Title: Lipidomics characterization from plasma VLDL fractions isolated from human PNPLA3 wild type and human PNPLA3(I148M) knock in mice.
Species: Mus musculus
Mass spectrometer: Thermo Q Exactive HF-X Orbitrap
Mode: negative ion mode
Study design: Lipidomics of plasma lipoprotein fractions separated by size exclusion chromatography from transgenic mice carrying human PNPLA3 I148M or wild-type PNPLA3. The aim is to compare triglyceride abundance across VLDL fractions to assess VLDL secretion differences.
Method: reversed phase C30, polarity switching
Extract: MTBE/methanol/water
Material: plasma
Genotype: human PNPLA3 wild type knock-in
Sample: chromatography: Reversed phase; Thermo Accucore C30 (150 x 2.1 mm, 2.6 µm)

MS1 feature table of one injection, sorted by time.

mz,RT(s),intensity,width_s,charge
455.1518,1007,9.7e4,26,-
227.0282,1007,6.6e4,14,-
375.1642,1008,7.4e4,4,-
315.0819,1009,8.3e4,22,-
358.0867,1009,7.6e4,23,-
212.9879,1009,5.5e4,10,-
249.0095,1010,1.4e5,9,-
556.5010,1010,9.6e4,6,-
249.1178,1010,8.6e4,30,-
231.1102,1010,8.1e4,26,-
247.7949,1010,7.1e4,6,-
344.0908,1010,6.0e4,5,-
582.8824,1011,8.1e4,11,-
342.0535,1011,7.0e4,9,-
301.5274,1011,5.3e4,7,-
313.0466,1012,8.9e4,5,-
514.9209,1012,6.7e4,11,-
843.6611,1012,5.5e4,6,-
804.5922,1013,1.2e5,5,-
285.9092,1013,9.7e4,5,-
414.1249,1013,9.0e4,7,-
288.9367,1013,8.5e4,14,-
399.9602,1013,7.2e4,16,-
248.8300,1014,9.9e4,32,-
427.9720,1014,7.9e4,9,-
719.5870,1014,7.3e4,16,-
358.8995,1014,6.4e4,11,-
374.9069,1014,5.3e4,7,-
236.1058,1015,8.6e4,10,-
235.9192,1015,7.5e4,44,-
467.9482,1016,7.9e4,8,-
471.9433,1016,6.1e4,4,-
339.9045,1017,8.8e4,6,-
541.4835,1017,6.4e4,6,-
484.9550,1019,1.1e5,81,-
500.4394,1019,1.1e5,18,-
369.1033,1020,9.9e4,22,-
250.1600,1020,8.4e4,60,-
457.1673,1020,7.8e4,6,-
640.8105,1020,6.3e4,8,-
525.4708,1020,8.6e4,6,-
925.6645,1021,1.5e5,9,1
512.4776,1021,7.8e4,18,-
227.0282,1021,6.1e4,8,-
224.9699,1022,1.2e5,5,-
329.1586,1022,7.1e4,11,-
287.0696,1023,1.1e5,113,-
248.8271,1023,8.1e4,33,-
525.4902,1023,7.7e4,18,-
315.0820,1023,7.5e4,6,-
576.8829,1023,7.4e4,8,-
253.0894,1024,7.3e4,7,-
374.9068,1024,6.7e4,9,-
743.5951,1024,6.4e4,6,-
228.9054,1025,7.5e4,10,-
396.8918,1026,7.8e4,11,-
399.9601,1027,8.0e4,18,-
693.6525,1027,1.2e5,7,-
540.8581,1027,1.0e5,38,-
339.9044,1027,9.3e4,10,-
560.8767,1027,8.6e4,8,-
690.9558,1027,6.9e4,9,-
428.1018,1027,5.6e4,11,-
840.9462,1028,9.1e4,31,-
485.4205,1028,7.8e4,36,-
273.1205,1028,7.4e4,12,-
1029.8748,1028,6.5e4,9,-
780.5932,1029,1.7e5,5,-
854.6739,1029,1.4e5,6,-
294.1794,1029,6.3e4,11,-
703.5921,1029,6.2e4,9,-
602.8543,1029,5.7e4,12,-
550.8804,1030,1.1e5,26,-
536.8643,1030,9.3e4,25,-
344.0909,1030,6.8e4,6,-
565.5571,1030,6.3e4,14,-
793.6308,1031,1.2e5,20,-
313.0467,1031,1.0e5,14,-
482.9575,1031,8.5e4,27,-
582.8828,1031,6.8e4,13,-
229.1081,1031,5.4e4,5,-
247.7949,1032,8.1e4,39,-
584.5334,1032,8.0e4,20,-
245.9890,1033,1.3e5,25,-
262.9896,1034,9.7e4,54,-
386.1300,1034,8.2e4,31,-
301.5250,1034,7.6e4,8,-
284.9428,1034,5.8e4,11,-
514.9210,1034,5.4e4,5,-
709.6477,1035,9.2e4,9,-
231.0486,1035,7.2e4,45,-
457.1672,1035,6.6e4,5,-
346.9975,1036,9.6e4,8,-
228.9054,1036,8.9e4,26,-
329.1588,1036,8.0e4,23,-
920.9525,1036,7.5e4,25,-
280.0900,1037,1.3e5,98,-
414.1249,1037,7.7e4,39,-
719.5871,1037,7.3e4,14,-
367.9074,1037,5.5e4,7,-
306.9195,1038,9.9e4,36,-
203.0601,1038,6.0e4,6,-
688.9581,1039,1.1e5,56,-
249.1171,1039,8.9e4,27,-
216.1178,1039,8.0e4,40,-
467.9482,1039,7.1e4,33,-
278.1111,1040,9.1e4,23,-
427.1566,1040,8.5e4,15,-
512.4774,1040,7.9e4,11,-
536.8642,1042,1.0e5,41,-
357.1167,1042,9.2e4,10,-
595.5679,1042,7.5e4,24,-
828.6580,1042,1.8e5,5,1
239.9028,1042,8.0e4,18,-
642.8069,1042,8.0e4,21,-
224.9692,1043,1.3e5,18,-
349.8755,1043,7.1e4,11,-
550.9452,1044,7.2e4,14,-
249.1208,1045,8.8e4,6,-
472.9361,1045,8.3e4,5,-
454.4354,1045,6.5e4,8,-
541.4831,1046,7.2e4,11,-
231.0483,1047,9.1e4,9,-
300.0816,1047,8.9e4,104,-
560.8773,1047,6.5e4,6,-
230.0976,1048,9.7e4,27,-
731.6225,1048,9.4e4,87,-
468.4510,1048,9.0e4,36,-
439.8894,1049,1.0e5,10,-
551.5419,1049,8.3e4,46,-
301.5257,1049,6.5e4,16,-
249.1175,1049,7.8e4,4,-
500.9065,1049,6.4e4,17,-
236.9298,1050,1.6e5,68,-
346.9976,1050,8.1e4,8,-
471.9438,1050,8.1e4,10,-
590.8986,1050,7.8e4,12,-
772.9582,1050,7.7e4,7,-
317.9654,1050,7.6e4,32,-
203.0601,1051,5.5e4,8,-
569.5147,1051,5.3e4,9,-
273.1206,1052,9.1e4,11,-
238.9320,1052,7.0e4,5,-
264.9345,1053,8.5e4,9,-
582.8819,1053,7.4e4,11,-
304.9145,1054,8.4e4,25,-
794.9521,1055,7.9e4,7,-
497.4587,1055,7.6e4,25,-
241.0949,1055,6.8e4,18,-
231.0485,1055,6.6e4,8,-
510.4976,1055,6.3e4,8,-
920.9516,1056,6.3e4,7,-
709.6472,1057,9.6e4,39,-
425.4005,1057,8.7e4,26,-
313.0466,1057,8.4e4,20,-
224.9699,1058,1.3e5,8,-
285.9091,1058,8.8e4,43,-
736.5861,1058,6.3e4,11,-
658.8199,1058,5.9e4,4,-
983.8411,1059,1.2e5,7,-
472.9361,1059,8.2e4,10,-
236.1056,1059,7.0e4,8,-
249.1176,1060,9.8e4,45,-
288.9364,1060,8.2e4,6,-
361.1485,1060,6.2e4,15,-
247.7951,1061,8.7e4,45,-
639.5935,1061,8.4e4,24,-
582.9085,1061,8.1e4,19,-
541.4834,1061,8.0e4,13,-
540.5086,1061,6.9e4,6,-
582.8823,1061,6.7e4,16,-
200.9192,1062,1.2e5,75,-
245.9891,1062,1.0e5,19,-
510.4976,1064,1.0e5,21,-
455.1516,1064,9.6e4,36,-
552.9428,1064,8.7e4,71,-
244.1068,1064,7.3e4,21,-
253.0893,1064,7.1e4,11,-
248.9493,1064,1.6e5,5,-
248.7296,1064,1.5e5,49,-
553.5222,1064,8.6e4,30,-
342.0536,1064,5.6e4,11,-
249.0098,1065,1.7e5,13,-
248.8286,1065,9.8e4,29,-
262.9895,1065,9.2e4,8,-
468.4511,1065,8.6e4,14,-
372.1271,1065,8.2e4,49,-
216.1179,1065,7.8e4,23,-
371.1687,1065,6.3e4,28,-
208.0726,1066,8.6e4,80,-
349.8754,1066,7.9e4,21,-
301.5245,1066,6.1e4,8,-
278.1110,1067,1.0e5,12,-
602.8536,1067,7.4e4,10,-
551.5414,1068,9.3e4,10,-
273.1205,1068,8.9e4,13,-
610.8428,1068,7.5e4,55,-
701.5850,1069,8.7e4,43,-
393.9437,1069,8.4e4,4,-
345.9828,1069,7.6e4,15,-
640.8105,1069,6.6e4,14,-
793.6311,1069,6.1e4,4,-
396.8917,1070,6.7e4,8,-
397.3694,1070,5.9e4,5,-
838.9483,1071,1.4e5,56,-
300.0816,1071,1.2e5,8,-
467.9482,1071,8.3e4,13,-
227.0281,1071,7.9e4,42,-
315.0819,1071,7.3e4,15,-
512.4773,1071,1.1e5,38,-
482.4667,1071,1.0e5,108,-
457.1666,1071,7.9e4,11,-
292.0903,1071,7.7e4,41,-
357.1530,1072,9.3e4,112,-
736.5863,1072,6.5e4,6,-
540.9238,1072,6.2e4,10,-
480.9607,1072,5.9e4,8,-
439.8893,1072,5.6e4,5,-
218.0781,1073,9.7e4,124,-
550.9452,1073,9.1e4,22,-
540.8583,1074,9.5e4,41,-
427.9715,1074,6.4e4,10,-
411.3847,1074,6.0e4,13,-
245.9890,1075,9.1e4,22,-
1013.8784,1075,8.4e4,7,-
317.9656,1075,8.2e4,20,-
427.1566,1075,5.5e4,5,-
385.9394,1076,8.8e4,5,-
471.9433,1076,8.3e4,9,-
248.8264,1076,7.7e4,11,-
241.0947,1076,6.8e4,8,-
568.5394,1076,6.4e4,6,-
991.9028,1077,8.1e4,5,-
719.5863,1077,8.1e4,7,-
579.5726,1077,7.1e4,6,-
1079.8576,1077,6.8e4,5,-
262.9896,1078,9.0e4,24,-
690.9552,1078,7.7e4,21,-
212.9880,1078,5.7e4,10,-
266.9103,1079,1.2e5,52,-
760.6085,1079,1.2e5,5,1
264.9344,1079,8.8e4,15,-
273.1207,1079,7.4e4,13,-
300.0816,1080,6.8e4,7,-
612.5640,1080,6.3e4,13,-
458.8945,1080,6.2e4,8,-
482.9577,1081,9.2e4,25,-
642.8078,1081,8.6e4,17,-
313.0467,1081,6.4e4,4,-
640.8106,1081,5.9e4,7,-
216.1179,1082,7.6e4,17,-
249.0144,1082,7.2e4,13,-
227.0282,1082,7.0e4,10,-
329.1585,1083,1.0e5,33,-
207.9310,1083,8.6e4,45,-
582.8825,1083,8.4e4,6,-
257.1250,1083,7.4e4,8,-
667.6245,1083,7.2e4,6,-
208.0494,1083,5.4e4,10,-
224.9658,1084,1.6e5,45,-
536.9295,1084,1.0e5,46,-
497.4587,1084,8.7e4,28,-
840.9461,1084,8.6e4,72,-
301.5253,1084,6.7e4,6,-
772.9581,1085,5.7e4,11,-
294.1793,1086,8.8e4,10,-
455.4111,1086,8.1e4,22,-
467.9482,1086,7.3e4,10,-
339.9046,1086,7.3e4,11,-
219.0984,1087,5.2e4,9,-
248.9369,1087,1.7e5,6,-
362.9416,1087,8.9e4,19,-
399.9603,1087,7.5e4,29,-
311.0477,1087,7.1e4,10,-
793.6309,1087,6.9e4,15,-
736.5865,1087,6.7e4,12,-
313.0468,1088,7.3e4,8,-
472.9362,1088,6.5e4,9,-
314.1093,1088,5.7e4,6,-
212.9107,1089,1.6e5,17,-
498.7860,1089,1.3e5,10,-
248.8302,1089,7.8e4,8,-
457.1671,1089,7.7e4,13,-
579.5732,1089,7.2e4,6,-
375.1641,1089,7.2e4,12,-
346.9974,1089,7.0e4,21,-
666.6058,1090,2.2e5,6,-
238.0078,1090,1.0e5,68,-
652.8289,1090,8.5e4,59,-
500.9068,1090,7.2e4,11,-
734.5932,1091,1.1e5,4,-
553.5019,1091,8.2e4,9,-
471.9437,1091,6.5e4,18,-
342.0531,1091,5.8e4,5,-
713.6211,1092,8.9e4,28,-
719.5876,1092,7.5e4,14,-
262.1238,1092,5.3e4,12,-
292.0902,1093,7.3e4,24,-
306.9194,1094,1.1e5,45,-
236.1057,1094,8.3e4,41,-
421.9425,1094,7.1e4,12,-
731.6234,1094,9.7e4,50,-
344.0910,1094,6.9e4,10,-
228.9054,1095,9.6e4,35,-
616.8699,1095,8.5e4,9,-
266.9104,1096,8.8e4,18,-
468.4513,1096,8.6e4,11,-
552.9425,1096,7.9e4,11,-
257.1254,1096,7.5e4,9,-
743.5953,1096,7.4e4,11,-
224.9700,1097,1.3e5,18,-
640.5958,1097,6.5e4,10,-
331.1131,1098,7.1e4,28,-
458.8949,1098,6.8e4,11,-
540.5090,1099,1.1e5,78,-
264.9344,1099,8.4e4,22,-
457.3891,1099,5.8e4,17,-
658.8212,1099,5.4e4,7,-
317.9655,1100,1.0e5,9,-
356.9015,1100,9.8e4,31,-
569.5153,1100,7.2e4,14,-
525.4903,1101,1.3e5,78,-
317.0969,1101,1.2e5,30,-
522.9097,1101,5.3e4,6,-
286.1163,1102,6.4e4,11,-
425.4007,1103,1.2e5,39,-
856.6895,1103,1.1e5,4,-
300.9763,1103,7.8e4,12,-
342.0536,1103,6.5e4,16,-
695.6562,1105,6.3e4,9,-
485.1617,1105,5.7e4,8,-
439.8894,1105,5.3e4,6,-
758.9433,1106,8.2e4,25,-
304.9144,1106,7.5e4,26,-
472.9361,1107,7.6e4,6,-
640.8108,1107,7.6e4,9,-
552.5450,1107,7.1e4,6,-
294.9536,1108,1.7e5,65,-
357.1154,1108,1.2e5,8,-
482.9576,1108,7.3e4,15,-
581.5544,1108,6.2e4,4,-
378.9188,1109,2.1e5,182,-
1079.8596,1109,2.0e5,5,-
1001.8442,1109,1.2e5,4,-
285.9091,1109,9.5e4,18,-
922.9496,1109,6.6e4,7,-
992.9061,1109,1.2e5,3,-
623.5992,1109,9.1e4,33,-
1029.8700,1109,6.8e4,6,-
576.8831,1110,5.4e4,10,-
241.0948,1111,9.1e4,37,-
386.1300,1111,8.9e4,19,-
772.9579,1111,8.8e4,20,-
396.8918,1111,8.5e4,11,-
313.0466,1111,8.4e4,16,-
793.6296,1111,8.0e4,15,-
294.1795,1111,7.6e4,6,-
640.5963,1111,6.6e4,15,-
345.9830,1111,6.2e4,7,-
248.9495,1112,2.2e5,4,-
225.8972,1112,6.6e4,3,-
500.9066,1112,6.5e4,12,-
248.8271,1115,9.8e4,51,-
315.0820,1115,8.3e4,29,-
400.1090,1115,6.1e4,10,-
372.1272,1116,1.0e5,7,-
467.9481,1116,1.0e5,10,-
273.1206,1116,8.4e4,16,-
249.1181,1116,8.1e4,36,-
238.0078,1116,6.1e4,7,-
538.5291,1116,5.6e4,10,-
208.0495,1116,5.5e4,17,-
762.6029,1116,1.2e5,65,-
457.1671,1116,8.7e4,21,-
550.9454,1116,8.7e4,18,-
248.8300,1116,8.5e4,10,-
246.9775,1116,7.4e4,23,-
719.5870,1116,7.2e4,18,-
413.0909,1117,1.2e5,41,-
455.4115,1117,9.3e4,22,-
227.0282,1117,8.6e4,63,-
568.5404,1117,8.5e4,25,-
228.9054,1117,7.7e4,17,-
514.4542,1118,6.3e4,17,-
680.6213,1119,1.4e5,7,-
736.5857,1119,9.1e4,21,-
748.6114,1119,8.1e4,5,-
428.1016,1119,8.0e4,7,-
262.1238,1119,7.6e4,7,-
244.1066,1119,6.6e4,5,-
343.1741,1119,5.8e4,11,-
236.9299,1120,1.3e5,20,-
266.9105,1120,8.6e4,21,-
427.1561,1120,8.0e4,16,-
262.9896,1120,6.8e4,15,-
278.1111,1122,8.3e4,24,-
457.3890,1122,7.7e4,10,-
349.8752,1122,7.1e4,5,-
344.0911,1123,8.0e4,16,-
247.7948,1123,7.6e4,20,-
